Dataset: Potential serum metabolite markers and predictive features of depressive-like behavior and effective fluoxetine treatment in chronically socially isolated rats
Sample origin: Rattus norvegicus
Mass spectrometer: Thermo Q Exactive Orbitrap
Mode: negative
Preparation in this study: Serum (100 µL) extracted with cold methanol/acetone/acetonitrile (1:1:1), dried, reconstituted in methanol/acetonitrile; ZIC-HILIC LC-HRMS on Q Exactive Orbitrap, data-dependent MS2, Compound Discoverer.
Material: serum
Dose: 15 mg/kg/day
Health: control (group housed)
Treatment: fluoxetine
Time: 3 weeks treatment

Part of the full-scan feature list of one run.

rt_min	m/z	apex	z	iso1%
6.19	89.0335	2.5e4	-	-
6.19	420.1488	1.9e4	-	-
6.19	723.4966	1.6e4	-	-
6.24	268.0494	1.1e5	-	-
6.24	642.2617	1.1e5	-	-
6.24	294.0651	5.9e4	-	-
6.24	113.0370	4.2e4	-	-
6.24	259.9628	3.0e4	-	-
6.24	305.0334	3.0e4	-	-
6.24	414.0324	2.9e4	-	-
6.24	284.0621	2.8e4	-	-
6.24	354.1590	2.7e4	-	-
6.24	337.1310	1.2e4	-	-
6.24	231.0319	1.1e4	-	-
6.29	103.0411	3.1e5	-	-
6.29	153.0204	8.1e4	-	-
6.29	109.0307	7.8e4	-	-
6.29	279.1084	4.8e4	-	-
6.29	234.9723	4.7e4	-	-
6.29	247.0028	4.6e4	-	-
6.29	173.0827	3.8e4	-	-
6.29	250.0640	3.2e4	-	-
6.29	297.0613	3.1e4	-	-
6.29	764.5233	1.4e4	-	-
6.29	321.1190	1.4e4	-	-
6.29	270.0464	1.3e4	-	-
6.35	203.0375	2.2e5	1	8
6.35	346.1077	1.5e5	-	-
6.35	242.0521	1.1e5	-	-
6.35	71.0139	9.4e4	-	-
6.35	278.0702	8.7e4	-	-
6.35	205.0075	5.9e4	-	-
6.35	348.1121	5.6e4	-	-
6.35	229.0831	3.8e4	-	-
6.35	160.0261	3.7e4	-	-
6.35	738.5081	3.7e4	-	-
6.35	740.5229	2.3e4	-	-
6.35	286.6222	1.9e4	-	-
6.35	285.0825	1.8e4	-	-
6.35	220.0831	1.3e4	-	-
6.35	89.0068	1.1e4	-	-
6.40	482.1336	1.7e5	-	-
6.40	187.0426	1.2e5	-	-
6.40	108.0230	4.6e4	-	-
6.40	99.9267	3.2e4	-	-
6.40	312.0581	2.5e4	-	-
6.40	320.0807	2.1e4	-	-
6.40	671.4651	2.1e4	-	-
6.46	212.0418	1.6e5	-	-
6.46	197.8085	1.5e5	-	-
6.46	313.0929	1.1e5	-	-
6.46	195.8115	1.1e5	-	-
6.46	243.9680	7.7e4	-	-
6.46	173.0575	7.6e4	-	-
6.46	199.8057	7.2e4	-	-
6.46	263.0578	5.9e4	-	-
6.46	395.0806	3.9e4	-	-
6.46	182.9975	2.4e4	-	-
6.46	714.5078	2.1e4	-	-
6.46	126.0209	1.9e4	-	-
6.46	173.0465	1.8e4	-	-
6.46	110.0009	1.8e4	-	-
6.51	89.0222	2.2e5	-	-
6.51	480.1145	2.0e5	-	-
6.51	185.0230	1.4e5	-	-
6.51	807.4322	1.0e5	-	-
6.51	247.0631	9.7e4	-	-
6.51	74.0249	8.5e4	-	-
6.51	236.0486	3.9e4	-	-
6.51	117.0320	3.9e4	-	-
6.51	246.0669	2.0e4	-	-
6.51	257.8194	1.2e4	-	-
6.57	91.0043	5.7e5	-	-
6.57	117.0207	4.1e5	-	-
6.57	337.0389	2.7e5	-	-
6.57	266.0672	1.7e5	-	-
6.57	453.0956	1.6e5	-	-
6.57	228.0103	1.2e5	-	-
6.57	203.0680	1.1e5	-	-
6.57	380.1747	8.5e4	-	-
6.57	710.2669	7.4e4	1	44
6.57	247.0281	5.6e4	-	-
6.57	295.0127	5.4e4	-	-
6.57	206.9975	4.5e4	-	-
6.57	277.0387	3.1e4	-	-
6.57	227.0235	1.4e4	-	-
6.57	137.9878	1.3e4	-	-
6.57	147.0341	1.2e4	-	-
6.57	221.0128	1.0e4	-	-
6.62	163.0622	4.6e5	-	-
6.62	356.0987	4.6e5	-	-
6.62	147.0311	4.2e5	-	-
6.62	164.0589	3.0e5	-	-
6.62	433.1139	2.6e5	-	-
6.62	269.0877	2.6e5	-	-
6.62	512.2682	2.5e5	1	27
6.62	116.9299	2.1e5	-	-
6.62	173.9983	2.0e5	-	-
6.62	280.6220	1.7e5	2	24
6.62	253.0354	1.7e5	1	12
6.62	279.6142	1.5e5	2	40
6.62	310.0966	1.4e5	1	15
6.62	251.0774	1.4e5	-	-
6.62	345.0396	1.3e5	-	-
6.62	456.2085	1.2e5	-	-
6.62	376.6433	1.2e5	2	42
6.62	246.0078	1.1e5	-	-
6.62	113.0258	8.1e4	-	-
6.62	214.9743	7.3e4	-	-
6.62	265.1478	7.2e4	-	-
6.62	291.1086	6.5e4	-	-
6.62	110.9771	5.4e4	-	-
6.62	283.1035	5.1e4	-	-
6.62	264.0546	4.4e4	-	-
6.62	157.0156	4.3e4	-	-
6.62	428.9587	4.1e4	-	-
6.62	324.9653	4.1e4	-	-
6.62	63.9925	4.0e4	-	-
6.62	89.0159	3.9e4	-	-
6.62	309.1741	3.4e4	-	-
6.62	260.0825	3.1e4	-	-
6.62	136.9925	2.9e4	-	-
6.62	124.0173	2.8e4	-	-
6.62	373.0932	2.8e4	-	-
6.62	62.9853	2.7e4	-	-
6.62	350.0983	2.7e4	-	-
6.62	126.9063	2.5e4	-	-
6.62	117.9300	2.5e4	-	-
6.62	129.9769	2.1e4	-	-
6.62	216.0516	2.1e4	-	-
6.62	204.9447	1.9e4	-	-
6.62	170.8342	1.9e4	-	-
6.62	133.9930	1.9e4	-	-
6.62	185.0132	1.6e4	-	-
6.62	127.0413	1.4e4	-	-
6.62	190.0552	1.3e4	-	-
6.62	172.0625	1.2e4	-	-
6.68	112.9870	4.8e5	-	-
6.68	215.0334	3.9e5	1	7
6.68	86.0001	3.8e5	-	-
6.68	92.0351	2.9e5	-	-
6.68	116.9085	2.6e5	-	-
6.68	118.9054	2.6e5	-	-
6.68	129.0570	2.5e5	-	-
6.68	132.8691	2.1e5	-	-
6.68	222.0810	2.0e5	-	-
6.68	73.0296	1.8e5	-	-
6.68	230.9971	1.5e5	-	-
6.68	209.0573	1.5e5	-	-
6.68	261.0785	1.3e5	-	-
6.68	168.0345	1.3e5	-	-
6.68	218.0673	1.2e5	-	-
6.68	277.0734	1.1e5	-	-
6.68	160.8430	1.1e5	-	-
6.68	178.8814	1.0e5	-	-
6.68	162.8401	9.6e4	-	-
6.68	240.9792	9.4e4	-	-
6.68	164.0397	9.3e4	-	-
6.68	155.8753	9.3e4	-	-
6.68	157.0264	8.4e4	-	-
6.68	160.8979	8.1e4	-	-
6.68	162.8950	7.5e4	-	-
6.68	199.0287	7.3e4	-	-
6.68	300.0394	7.0e4	-	-
6.68	263.0231	6.7e4	-	-
6.68	115.0050	6.4e4	-	-
6.68	130.0885	6.4e4	-	-
6.68	792.5551	6.4e4	-	-
6.68	790.5398	6.2e4	-	-
6.68	391.0884	5.6e4	-	-
6.68	361.1505	5.1e4	-	-
6.68	349.0938	4.9e4	-	-
6.68	201.0233	4.6e4	-	-
6.68	325.1841	4.5e4	-	-
6.68	157.0124	4.4e4	-	-
6.68	191.0569	4.1e4	-	-
6.68	281.0848	3.8e4	-	-
6.68	94.9816	3.7e4	-	-
6.68	163.9093	3.5e4	-	-
6.68	202.0728	3.3e4	-	-
6.68	144.9605	3.0e4	-	-
6.68	92.9286	2.9e4	-	-
6.68	102.9579	2.9e4	-	-
6.68	164.8370	2.8e4	-	-
6.68	277.0540	2.7e4	-	-
6.68	820.5862	2.6e4	-	-
6.68	135.0309	2.6e4	-	-
6.68	165.0236	2.6e4	-	-
6.68	192.0345	2.5e4	-	-
6.68	88.0046	2.5e4	-	-
6.68	229.0487	2.5e4	-	-
6.68	239.0776	2.4e4	-	-
6.68	96.9610	2.4e4	-	-
6.68	276.0774	2.3e4	-	-
6.68	788.5238	2.3e4	-	-
6.68	291.0893	2.2e4	-	-
6.68	219.0513	2.0e4	-	-
6.68	118.0061	2.0e4	-	-
6.68	69.0094	1.9e4	-	-
6.68	162.9790	1.7e4	-	-
6.68	297.1528	1.5e4	-	-
6.68	177.0300	1.5e4	-	-
6.73	173.0939	1.8e5	-	-
6.73	75.0089	1.8e5	-	-
6.73	808.5505	1.1e5	1	67
6.73	279.0945	9.2e4	-	-
6.73	168.9821	8.3e4	-	-
6.73	197.0132	7.6e4	-	-
6.73	131.0838	6.3e4	-	-
6.73	119.9483	5.0e4	-	-
6.73	187.8618	4.7e4	-	-
6.73	189.8588	2.5e4	-	-
6.73	280.0860	2.1e4	-	-
6.73	247.0825	1.7e4	-	-
6.73	243.0180	1.7e4	-	-
6.73	121.0056	1.7e4	-	-
6.73	164.0476	1.6e4	-	-
6.73	229.9374	1.1e4	-	-
6.79	197.8085	1.5e5	-	-
6.79	203.0375	1.5e5	1	7
6.79	195.8115	1.2e5	-	-
6.79	322.0933	6.3e4	-	-
6.79	782.5343	4.2e4	-	-
6.79	780.5195	3.8e4	-	-
6.79	132.0315	2.9e4	-	-
6.79	248.9218	2.3e4	-	-
6.79	342.0832	2.3e4	-	-
6.79	115.0221	2.1e4	-	-
6.79	293.0685	1.8e4	-	-
6.84	266.0703	5.4e5	1	13
6.84	748.5294	4.6e5	1	43
6.84	341.1200	2.6e5	1	13
6.84	778.5761	2.4e5	1	46
6.84	774.5451	2.3e5	-	-
6.84	162.0418	1.9e5	-	-
6.84	116.9085	1.8e5	-	-
6.84	776.5600	1.3e5	1	44
6.84	326.0880	1.3e5	-	-
6.84	197.0673	1.0e5	-	-
6.84	151.0622	9.9e4	-	-
6.84	804.5906	7.1e4	-	-
6.84	784.5504	6.1e4	-	-
6.84	314.1013	5.5e4	-	-
6.84	806.6067	5.4e4	1	59
6.84	756.5190	3.0e4	-	-
6.84	362.0881	1.9e4	-	-
6.84	316.0980	1.2e4	-	-
6.90	750.5448	4.1e5	1	49
6.90	140.9875	3.3e5	-	-
6.90	722.5136	2.3e5	1	44
6.90	445.0775	1.8e5	-	-
6.90	747.5172	6.8e4	-	-
6.90	234.1349	5.2e4	-	-
6.90	369.0825	2.6e4	-	-
6.90	199.9700	2.4e4	-	-
6.90	162.0569	2.2e4	-	-
6.90	138.0936	2.0e4	-	-
6.90	116.0730	1.3e4	-	-
6.90	217.9768	8.7e3	-	-
6.96	766.5397	5.4e5	1	44
6.96	179.0028	3.9e5	-	-
6.96	338.0882	3.7e5	1	18
6.96	883.5347	2.3e5	1	47
6.96	158.0832	1.8e5	1	9
6.96	871.5347	1.4e5	1	49
6.96	764.5239	1.2e5	1	50
6.96	762.5093	6.9e4	1	47
6.96	881.5182	4.0e4	-	-
6.96	284.1382	3.7e4	-	-
6.96	794.5698	2.3e4	1	48
6.96	194.9975	2.0e4	-	-
6.96	94.9728	1.0e4	-	-
7.01	213.9765	5.2e5	2	17
7.01	738.5082	3.0e5	1	38
7.01	129.0570	2.3e5	-	-
7.01	95.2835	4.2e4	-	-
7.01	780.5882	3.7e4	1	53
7.01	165.0202	2.8e4	-	-
7.01	254.0725	2.6e4	-	-
7.01	233.1549	1.5e4	-	-
7.07	740.5233	2.4e5	1	42
7.07	268.9971	4.7e4	-	-
7.07	509.2880	4.5e4	-	-
7.07	311.0773	3.3e4	-	-
7.07	299.0769	3.1e4	-	-
7.07	726.5445	2.9e4	-	-
7.07	89.0366	2.3e4	-	-
7.07	79.9562	1.1e4	-	-
7.13	861.5502	5.0e5	1	52
7.13	873.5126	9.2e4	1	45
7.13	507.2724	8.1e4	-	-
7.13	483.2727	8.0e4	-	-
7.13	293.1756	7.1e4	1	23
7.13	246.1096	6.9e4	-	-
7.13	807.5036	6.8e4	-	-
7.13	242.0143	6.2e4	-	-
7.13	332.0444	5.2e4	-	-
7.13	847.5346	4.3e4	1	49
7.13	124.0085	3.1e4	-	-
7.13	276.0544	2.8e4	-	-
7.13	700.5286	2.5e4	-	-
7.13	819.5028	1.8e4	-	-
7.13	98.9078	1.1e4	-	-
7.13	82.9464	9.3e3	-	-
7.18	263.0229	2.7e5	-	-
7.18	187.0426	1.1e5	-	-
7.18	277.1556	9.6e4	-	-
7.18	206.0675	4.7e4	-	-
7.18	702.5440	4.3e4	-	-
7.18	728.5603	3.5e4	-	-
7.18	754.5040	3.2e4	-	-
7.18	325.0927	3.0e4	-	-
7.18	209.0952	2.8e4	-	-
7.18	247.0631	2.5e4	-	-
7.18	730.5739	2.3e4	-	-
7.18	756.5904	2.2e4	-	-
7.18	171.9478	2.0e4	-	-
7.18	147.0673	9.2e3	-	-
7.18	152.9874	9.0e3	-	-
7.18	153.0316	8.5e3	-	-
7.24	119.0362	4.4e5	-	-
7.24	92.0351	2.9e5	-	-
7.24	233.0127	1.2e5	-	-
7.24	169.0185	1.1e5	-	-
7.24	294.0652	1.0e5	1	13
7.24	195.0516	6.3e4	-	-
7.24	322.0955	6.0e4	-	-
7.24	290.0338	4.9e4	-	-
7.24	809.5178	3.6e4	-	-
7.24	877.5453	3.1e4	-	-
7.24	243.0548	2.7e4	-	-
7.24	549.1611	2.5e4	-	-
7.24	185.0230	2.4e4	-	-
7.24	175.0732	2.4e4	-	-
7.24	212.0418	2.2e4	-	-
7.24	159.0421	2.0e4	-	-
7.24	209.0130	1.7e4	-	-
7.24	798.5292	1.6e4	-	-
7.24	89.0079	1.2e4	-	-
7.24	263.0577	1.1e4	-	-
7.24	149.0254	9.7e3	-	-
7.24	362.8752	9.3e3	-	-
7.29	258.0079	3.6e5	-	-
7.29	249.0075	2.1e5	-	-
7.29	116.9084	2.0e5	-	-
7.29	248.0801	1.9e5	2	24
7.29	316.1101	1.7e5	-	-
7.29	373.0920	1.2e5	1	13
7.29	220.9842	1.2e5	-	-
7.29	190.0552	8.3e4	-	-
7.29	138.0320	4.5e4	-	-
7.29	346.0730	3.6e4	-	-
7.29	255.0880	2.9e4	-	-
7.29	248.9219	2.8e4	-	-
7.29	283.0781	2.4e4	-	-
7.29	132.0678	1.9e4	-	-
7.29	218.1038	1.1e4	-	-
7.29	161.0271	1.1e4	-	-
7.29	321.1471	9.6e3	-	-
7.29	270.0465	9.5e3	-	-
7.35	207.0515	5.2e5	1	8
7.35	103.0411	4.1e5	-	-
7.35	264.0546	2.6e5	-	-
7.35	377.0699	1.6e5	-	-
7.35	215.0334	1.5e5	1	10
7.35	497.1671	1.1e5	1	27
7.35	228.0103	9.7e4	-	-
7.35	354.1194	9.5e4	-	-
7.35	241.0724	3.1e4	-	-
7.35	328.0884	3.0e4	-	-
7.35	769.5582	2.3e4	1	68
7.35	324.1120	2.3e4	-	-
7.35	364.1072	2.1e4	-	-
7.35	483.1516	1.9e4	-	-
7.35	269.9745	1.6e4	-	-
7.35	256.0594	1.4e4	-	-
7.35	305.0683	1.3e4	-	-
7.35	287.0078	8.4e3	-	-
7.40	265.0927	2.6e5	1	10
7.40	222.0809	1.7e5	-	-
7.40	134.8662	1.7e5	-	-
7.40	195.8114	1.5e5	-	-
7.40	155.8752	1.3e5	-	-
7.40	164.0397	1.2e5	-	-
7.40	199.8057	1.1e5	-	-
7.40	144.0313	1.1e5	-	-
7.40	129.0206	8.8e4	-	-
7.40	173.0100	7.6e4	-	-
7.40	136.8644	7.0e4	-	-
7.40	157.8730	5.9e4	-	-
7.40	160.8979	4.7e4	-	-
7.40	162.8950	4.5e4	-	-
7.40	157.0126	3.1e4	-	-
7.40	362.1028	2.8e4	-	-
7.40	85.0299	2.8e4	-	-
7.40	115.0221	2.6e4	-	-
7.40	89.0351	2.4e4	-	-
7.40	188.9500	2.2e4	-	-
7.40	159.8704	1.8e4	-	-
7.40	138.8613	1.5e4	-	-
